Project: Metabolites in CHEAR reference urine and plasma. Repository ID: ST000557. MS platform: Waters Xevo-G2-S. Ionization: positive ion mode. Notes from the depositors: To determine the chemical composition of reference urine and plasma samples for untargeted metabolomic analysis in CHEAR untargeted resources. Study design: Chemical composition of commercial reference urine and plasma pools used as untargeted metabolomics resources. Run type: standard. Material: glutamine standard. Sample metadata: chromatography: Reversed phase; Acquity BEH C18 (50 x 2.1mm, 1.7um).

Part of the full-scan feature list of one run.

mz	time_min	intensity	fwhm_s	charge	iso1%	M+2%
579.290	0.12	5.0e2	9	-	-	-
172.965	0.12	2.5e2	5	-	-	-
172.981	0.12	1.8e2	6	-	-	-
271.920	0.12	1.5e2	5	-	-	-
264.934	0.14	4.0e2	4	-	-	-
222.113	0.14	3.1e2	6	-	-	-
1112.489	0.16	8.3e2	6	1	66	-
128.063	0.16	3.5e2	6	-	-	-
556.084	0.16	2.4e2	7	-	-	-
182.994	0.18	8.3e2	6	-	-	-
257.021	0.18	5.1e2	7	-	-	-
254.063	0.18	4.7e2	6	-	-	-
205.958	0.18	4.3e2	8	-	-	-
557.169	0.18	3.9e2	9	-	-	-
286.887	0.18	3.0e2	7	-	-	-
111.019	0.18	2.0e2	6	-	-	-
146.053	0.18	1.5e2	7	-	-	-
271.996	0.20	6.1e2	8	-	-	-
186.020	0.20	2.7e2	6	-	-	-
224.129	0.20	2.1e2	8	-	-	-
337.105	0.21	4.3e2	9	-	-	-
130.066	0.21	2.6e2	8	-	-	-
271.003	0.21	2.0e2	7	-	-	-
1113.550	0.23	6.2e2	7	-	-	-
585.043	0.23	2.3e2	4	-	-	-
1133.437	0.26	1.0e3	4	-	-	-
1111.445	0.26	2.6e2	5	-	-	-
784.435	0.32	1.5e3	7	-	-	-
780.428	0.32	1.0e3	10	-	-	-
782.461	0.32	9.3e2	5	-	-	-
958.311	0.32	8.8e2	6	-	-	-
548.602	0.32	8.1e2	6	-	-	-
786.440	0.32	7.9e2	5	-	-	-
198.862	0.32	7.7e2	12	-	-	-
956.308	0.32	6.6e2	8	-	-	-
662.529	0.32	5.0e2	7	-	-	-
370.740	0.32	4.4e2	12	-	-	-
784.476	0.32	4.1e2	7	-	-	-
434.673	0.32	3.5e2	4	-	-	-
780.389	0.32	2.7e2	7	-	-	-
259.030	0.32	2.6e2	12	-	-	-
196.867	0.34	7.3e2	7	-	-	-
312.784	0.34	5.2e2	7	-	-	-
296.049	0.34	4.4e2	8	-	-	-
782.429	0.35	1.2e3	6	-	-	-
490.651	0.35	9.8e2	7	-	-	-
430.698	0.35	9.5e2	8	-	-	-
604.574	0.35	9.3e2	8	-	-	-
548.612	0.35	9.0e2	8	-	-	-
372.735	0.35	7.8e2	11	-	-	-
258.816	0.35	7.8e2	10	-	-	-
314.775	0.35	7.0e2	6	-	-	-
196.171	0.35	6.6e2	3	-	-	-
778.456	0.35	5.7e2	6	-	-	-
434.693	0.35	4.7e2	6	-	-	-
664.529	0.35	4.3e2	7	-	-	-
112.077	0.35	4.0e2	5	-	-	-
722.488	0.35	3.7e2	5	-	-	-
376.734	0.35	3.4e2	8	-	-	-
372.739	0.37	1.1e3	7	-	-	-
550.611	0.37	7.1e2	6	-	-	-
136.073	0.37	5.2e2	4	-	-	-
777.477	0.37	4.6e2	6	-	-	-
780.472	0.37	4.0e2	4	-	-	-
842.396	0.37	3.7e2	7	-	-	-
434.700	0.37	3.4e2	6	-	-	-
956.343	0.37	3.3e2	6	-	-	-
258.830	0.37	2.9e2	9	-	-	-
174.089	0.37	2.2e2	9	-	-	-
775.505	0.37	1.7e2	4	-	-	-
80.949	0.39	7.2e2	8	-	-	-
254.831	0.39	6.8e2	7	-	-	-
111.092	0.39	6.5e2	4	-	-	-
374.727	0.39	4.9e2	7	-	-	-
1133.556	0.39	3.6e2	9	-	-	-
130.067	0.39	2.4e2	16	-	-	-
170.072	0.39	2.2e2	9	-	-	-
200.859	0.39	1.5e2	7	-	-	-
556.177	0.40	8.4e2	17	-	-	-
578.221	0.40	7.7e2	11	-	-	-
1134.540	0.40	7.2e2	9	-	-	-
191.047	0.40	4.0e2	8	-	-	-
111.044	0.40	3.7e2	5	-	-	-
606.541	0.40	3.6e2	5	-	-	-
139.125	0.40	3.4e2	10	-	-	-
1133.582	0.40	3.2e2	11	-	-	-
569.074	0.40	2.9e2	19	-	-	-
274.034	0.42	9.5e2	8	-	-	-
156.080	0.42	5.2e2	7	-	-	-
280.097	0.42	4.8e2	8	-	-	-
223.983	0.42	3.6e2	8	-	-	-
312.021	0.42	3.5e2	11	-	-	-
556.130	0.42	3.0e2	7	-	-	-
594.216	0.42	2.1e2	7	-	-	-
59.050	0.44	4.7e2	9	-	-	-
254.070	0.44	4.6e2	11	-	-	-
251.982	0.44	3.1e2	14	-	-	-
172.105	0.46	1.3e3	11	-	-	-
1113.568	0.46	9.8e2	5	-	-	-
557.212	0.46	5.7e2	8	-	-	-
195.038	0.46	3.3e2	8	-	-	-
275.056	0.46	2.8e2	6	-	-	-
189.981	0.46	2.7e2	16	-	-	-
206.991	0.46	1.7e2	4	-	-	-
80.050	0.46	1.6e2	5	-	-	-
1112.593	0.48	1.5e3	8	-	-	-
157.089	0.48	1.2e3	15	-	-	-
1111.600	0.48	1.1e3	9	-	-	-
556.159	0.48	8.3e2	9	1	25	-
269.989	0.48	8.3e2	8	-	-	-
191.055	0.48	3.3e2	8	-	-	-
297.613	0.48	3.2e2	20	-	-	-
128.064	0.48	3.0e2	9	-	-	-
191.968	0.48	2.4e2	13	-	-	-
174.105	0.48	1.7e2	14	-	-	-
104.102	0.48	1.5e2	6	-	-	-
143.000	0.49	8.2e2	8	-	-	-
154.067	0.49	5.3e2	11	-	-	-
161.017	0.49	3.5e2	4	-	-	-
600.235	0.49	2.2e2	7	-	-	-
253.057	0.49	1.9e2	6	-	-	-
155.002	0.49	1.7e2	7	-	-	-
269.020	0.51	1.0e3	9	-	-	-
189.971	0.51	4.7e2	17	-	-	-
153.056	0.51	2.0e2	6	-	-	-
269.027	0.53	1.0e3	7	-	-	-
193.947	0.53	6.6e2	25	-	-	-
153.051	0.53	3.5e2	14	-	-	-
585.052	0.53	3.3e2	13	-	-	-
211.961	0.53	2.6e2	12	-	-	-
311.987	0.53	2.5e2	5	-	-	-
193.131	0.53	1.5e2	9	-	-	-
145.078	0.53	1.4e2	5	-	-	-
223.990	0.54	4.2e2	8	-	-	-
296.018	0.54	3.8e2	10	-	-	-
327.981	0.54	3.6e2	9	-	-	-
269.005	0.54	2.8e2	6	-	-	-
127.558	0.54	2.3e2	16	-	-	-
157.084	0.56	9.5e2	23	-	-	-
290.041	0.56	7.8e2	13	-	-	-
279.074	0.56	6.4e2	11	-	-	-
253.063	0.56	5.7e2	16	-	-	-
189.975	0.56	3.4e2	10	-	-	-
188.110	0.56	2.1e2	16	-	-	-
195.939	0.58	6.3e2	10	-	-	-
202.047	0.58	3.7e2	8	-	-	-
254.061	0.58	3.6e2	26	-	-	-
397.199	0.58	2.7e2	14	-	-	-
206.986	0.58	2.4e2	7	-	-	-
204.977	0.58	2.0e2	6	-	-	-
59.046	0.58	1.9e2	16	-	-	-
164.921	0.58	1.9e2	9	-	-	-
1135.559	0.58	1.6e2	7	-	-	-
116.048	0.60	5.1e2	14	-	-	-
206.974	0.60	3.5e2	19	-	-	-
203.032	0.60	3.3e2	19	-	-	-
1112.470	0.60	3.3e2	5	-	-	-
174.949	0.60	3.2e2	9	-	-	-
161.002	0.60	2.7e2	12	-	-	-
116.052	0.60	2.7e2	10	-	-	-
211.951	0.60	1.7e2	11	-	-	-
558.306	0.62	1.1e3	4	-	-	-
296.031	0.62	6.9e2	6	-	-	-
269.998	0.62	6.6e2	7	-	-	-
301.079	0.62	6.2e2	13	-	-	-
193.990	0.62	5.6e2	9	-	-	-
172.958	0.62	5.1e2	15	-	-	-
557.185	0.62	5.0e2	14	-	-	-
203.037	0.62	4.3e2	16	-	-	-
191.043	0.62	2.5e2	4	-	-	-
195.033	0.62	2.4e2	11	-	-	-
1111.408	0.62	2.3e2	11	-	-	-
138.993	0.62	2.2e2	8	-	-	-
193.970	0.62	2.2e2	15	-	-	-
172.942	0.62	1.3e2	8	-	-	-
200.001	0.63	5.9e2	7	-	-	-
327.985	0.63	4.3e2	5	-	-	-
174.959	0.63	3.8e2	15	-	-	-
559.300	0.63	3.6e2	14	-	-	-
141.983	0.63	3.5e2	13	-	-	-
104.111	0.63	2.7e2	11	-	-	-
257.018	0.63	2.7e2	6	-	-	-
275.062	0.63	2.5e2	9	-	-	-
135.992	0.63	2.0e2	8	-	-	-
253.911	0.63	1.9e2	8	-	-	-
172.953	0.65	6.1e2	13	-	-	-
301.075	0.65	5.8e2	24	-	-	-
280.099	0.65	4.2e2	8	-	-	-
259.030	0.65	3.8e2	12	-	-	-
557.152	0.65	2.8e2	15	-	-	-
397.189	0.65	2.7e2	7	-	-	-
1150.505	0.65	2.3e2	6	-	-	-
204.972	0.65	2.1e2	15	-	-	-
176.973	0.65	1.4e2	7	-	-	-
556.134	0.67	6.4e2	8	-	-	-
175.963	0.67	5.2e2	13	-	-	-
195.935	0.67	3.7e2	12	-	-	-
140.073	0.67	3.0e2	10	-	-	-
193.982	0.67	2.8e2	13	-	-	-
291.020	0.67	2.7e2	11	-	-	-
172.965	0.67	2.3e2	9	-	-	-
174.118	0.67	2.2e2	6	-	-	-
199.185	0.67	2.1e2	14	-	-	-
153.059	0.67	1.7e2	7	-	-	-
1111.372	0.67	1.2e2	9	-	-	-
335.120	0.67	1.1e2	6	-	-	-
272.011	0.68	1.3e3	7	-	-	-
1133.564	0.68	5.3e2	13	1	91	-
107.539	0.68	4.5e2	5	-	-	-
203.956	0.68	4.3e2	19	-	-	-
191.051	0.68	3.9e2	20	-	-	-
292.025	0.68	3.8e2	7	-	-	-
296.010	0.68	2.5e2	8	-	-	-
538.251	0.68	2.3e2	9	-	-	-
205.033	0.68	1.7e2	7	-	-	-
143.002	0.70	1.4e3	18	-	-	-
1133.522	0.70	1.2e3	13	-	-	-
184.029	0.70	1.1e3	11	-	-	-
1134.512	0.70	8.8e2	5	-	-	-
1113.563	0.70	8.0e2	11	-	-	-
559.263	0.70	4.1e2	6	-	-	-
558.221	0.70	3.4e2	5	-	-	-
1114.582	0.70	3.3e2	20	-	-	-
1149.489	0.70	3.3e2	6	-	-	-
575.740	0.70	3.0e2	14	-	-	-
252.026	0.70	2.6e2	13	-	-	-
269.962	0.70	2.5e2	11	-	-	-
557.130	0.70	1.8e2	10	-	-	-
1111.321	0.70	1.4e2	13	-	-	-
161.013	0.72	1.3e3	8	-	-	-
1113.530	0.72	9.6e2	14	-	-	-
257.007	0.72	8.7e2	10	-	-	-
146.061	0.72	3.7e2	43	-	-	-
557.165	0.72	3.5e2	16	-	-	-
119.051	0.72	2.5e2	4	-	-	-
320.897	0.72	2.3e2	11	-	-	-
205.972	0.72	2.0e2	14	-	-	-
315.857	0.72	1.7e2	7	-	-	-
290.017	0.74	1.5e3	11	-	-	-
142.994	0.74	1.1e3	8	-	-	-
1112.486	0.74	9.6e2	25	1	38	-
186.961	0.74	5.1e2	7	-	-	-
174.957	0.74	5.0e2	5	-	-	-
585.056	0.74	3.0e2	11	-	-	-
303.895	0.74	3.0e2	7	-	-	-
176.952	0.74	2.7e2	16	-	-	-
275.893	0.74	2.6e2	6	-	-	-
327.972	0.74	2.1e2	5	-	-	-
297.035	0.74	1.7e2	10	-	-	-
579.281	0.76	9.8e2	15	-	-	-
237.047	0.76	8.8e2	25	-	-	-
1113.580	0.76	8.1e2	8	-	-	-
1111.469	0.76	7.9e2	14	1	97	-
182.975	0.76	7.1e2	7	-	-	-
191.057	0.76	1.8e2	10	-	-	-
1177.459	0.76	1.4e2	12	-	-	-
558.245	0.77	5.8e2	6	-	-	-
159.963	0.77	5.6e2	9	-	-	-
259.024	0.77	4.7e2	7	-	-	-
556.066	0.77	2.9e2	6	-	-	-
153.055	0.77	2.4e2	4	-	-	-
303.880	0.77	2.0e2	7	-	-	-
175.022	0.77	1.8e2	6	-	-	-
237.064	0.77	1.5e2	8	-	-	-
253.072	0.79	9.7e2	9	-	-	-
275.053	0.79	5.5e2	30	-	-	-
144.992	0.79	3.6e2	21	-	-	-
186.943	0.79	2.9e2	8	-	-	-
293.859	0.79	2.4e2	6	-	-	-
156.080	0.79	2.1e2	7	-	-	-
182.963	0.79	1.7e2	5	-	-	-
107.542	0.79	1.6e2	10	-	-	-
269.026	0.81	3.9e2	12	-	-	-
158.951	0.81	3.5e2	6	-	-	-
176.978	0.81	2.9e2	7	-	-	-
253.951	0.81	2.8e2	6	-	-	-
273.008	0.81	1.9e2	9	-	-	-
259.039	0.81	1.6e2	7	-	-	-
118.088	0.82	1.2e3	38	-	-	-
99.033	0.82	3.4e2	17	-	-	-
301.088	0.82	1.9e2	5	-	-	-
268.062	0.82	1.8e2	9	-	-	-
141.959	0.84	9.0e2	35	-	-	-
296.031	0.84	7.8e2	15	-	-	-
290.005	0.84	6.2e2	10	-	-	-
194.118	0.84	4.6e2	8	-	-	-
502.124	0.84	3.3e2	9	-	-	-
176.961	0.84	2.5e2	6	-	-	-
188.105	0.84	2.1e2	6	-	-	-
585.033	0.84	1.9e2	16	-	-	-
274.026	0.86	8.4e2	5	-	-	-
273.025	0.86	8.3e2	11	-	-	-
255.024	0.86	6.6e2	9	-	-	-
557.214	0.86	5.8e2	10	-	-	-
1133.551	0.86	5.6e2	6	1	90	-
167.011	0.86	4.4e2	6	-	-	-
154.070	0.86	3.4e2	11	-	-	-
601.030	0.86	2.7e2	9	-	-	-
600.242	0.86	2.4e2	24	-	-	-
420.143	0.86	2.0e2	6	-	-	-
271.966	0.86	1.9e2	9	-	-	-
1134.466	0.86	1.7e2	8	-	-	-
1136.517	0.86	1.4e2	10	-	-	-
1111.503	0.88	1.2e3	6	-	-	-
251.063	0.88	1.1e3	9	-	-	-
274.018	0.88	4.9e2	11	-	-	-
161.010	0.88	4.4e2	8	-	-	-
288.920	0.88	2.8e2	14	-	-	-
559.256	0.88	2.5e2	14	-	-	-
315.871	0.88	2.5e2	10	-	-	-
99.530	0.88	2.3e2	9	-	-	-
184.024	0.90	6.5e2	10	-	-	-
252.032	0.90	4.2e2	13	-	-	-
177.965	0.90	3.5e2	16	-	-	-
297.610	0.90	2.7e2	8	-	-	-
144.988	0.91	3.7e2	8	-	-	-
291.032	0.91	3.6e2	13	-	-	-
585.044	0.91	2.7e2	12	-	-	-
140.069	0.91	2.3e2	14	-	-	-
158.939	0.91	2.1e2	6	-	-	-
264.932	0.91	1.5e2	9	-	-	-
166.942	0.91	1.5e2	8	-	-	-
171.150	0.93	5.8e2	8	-	-	-
253.957	0.93	3.3e2	6	-	-	-
143.009	0.93	3.2e2	8	-	-	-
523.086	0.93	2.7e2	10	-	-	-
161.018	0.93	2.6e2	11	-	-	-
144.997	0.93	2.5e2	14	-	-	-
271.007	0.93	1.8e2	9	-	-	-
253.069	0.95	9.2e2	14	-	-	-
139.992	0.95	7.5e2	12	-	-	-
172.958	0.95	4.0e2	5	-	-	-
293.853	0.95	2.5e2	13	-	-	-
269.992	0.96	7.2e2	22	-	-	-
1134.564	0.96	5.1e2	12	-	-	-
184.987	0.96	4.9e2	24	-	-	-
1112.435	0.96	3.2e2	13	-	-	-
1133.466	0.96	3.1e2	6	-	-	-
269.968	0.96	3.0e2	14	-	-	-
1112.492	0.98	1.0e3	8	-	-	-
1133.507	0.98	8.5e2	17	-	-	-
128.062	0.98	3.3e2	11	-	-	-
578.181	0.98	2.8e2	9	-	-	-
275.030	0.98	2.2e2	6	-	-	-
276.049	0.98	1.9e2	12	-	-	-
157.089	1.00	1.1e3	4	-	-	-
118.081	1.00	4.9e2	8	-	-	-
159.971	1.00	4.1e2	29	-	-	-
191.052	1.00	3.8e2	9	-	-	-
183.987	1.00	2.0e2	11	-	-	-
167.015	1.02	1.3e3	26	-	-	-
194.120	1.02	8.0e2	15	-	-	-
236.938	1.02	5.8e2	28	-	-	-
174.952	1.02	3.0e2	9	-	-	-
1113.543	1.04	1.4e3	8	-	-	-
312.011	1.04	6.3e2	9	-	-	-
303.886	1.04	6.2e2	24	-	-	-
538.263	1.04	4.2e2	3	-	-	-
1133.583	1.04	3.0e2	12	-	-	-
114.967	1.04	2.7e2	8	-	-	-
279.026	1.04	2.1e2	8	-	-	-
274.031	1.05	1.4e3	16	-	-	-
557.205	1.05	1.0e3	4	-	-	-
139.988	1.05	8.9e2	16	-	-	-
559.277	1.05	7.1e2	10	-	-	-
1134.528	1.05	6.0e2	8	-	-	-
176.974	1.05	5.7e2	17	-	-	-
594.236	1.05	5.4e2	16	-	-	-
580.253	1.05	4.7e2	9	-	-	-
167.003	1.05	4.1e2	12	-	-	-
1149.487	1.05	3.9e2	4	1	77	-
397.191	1.05	3.8e2	19	-	-	-
184.035	1.05	3.4e2	8	-	-	-
203.975	1.05	3.3e2	14	-	-	-
158.095	1.05	2.5e2	8	-	-	-
254.076	1.05	2.3e2	9	-	-	-
580.276	1.05	2.1e2	8	-	-	-
251.031	1.05	1.9e2	4	-	-	-
1113.588	1.07	8.5e2	14	-	-	-
186.947	1.07	5.6e2	5	-	-	-
1111.627	1.07	5.5e2	13	-	-	-
557.184	1.07	4.2e2	10	-	-	-
575.250	1.07	3.2e2	9	-	-	-
293.859	1.07	2.9e2	12	-	-	-
177.970	1.07	2.6e2	7	-	-	-
168.082	1.07	2.4e2	9	-	-	-
1136.516	1.07	1.9e2	10	-	-	-
182.979	1.09	6.9e2	11	-	-	-
580.264	1.09	5.0e2	15	-	-	-
141.953	1.09	4.9e2	6	-	-	-
594.225	1.09	4.7e2	18	-	-	-
327.980	1.09	4.6e2	21	-	-	-
1134.501	1.09	4.2e2	11	-	-	-
194.110	1.09	3.8e2	31	-	-	-
114.973	1.09	3.7e2	15	-	-	-
279.064	1.09	3.6e2	13	-	-	-
392.816	1.09	2.7e2	10	-	-	-
171.995	1.09	2.3e2	14	-	-	-
135.991	1.09	1.6e2	8	-	-	-
1133.528	1.10	1.2e3	13	-	-	-
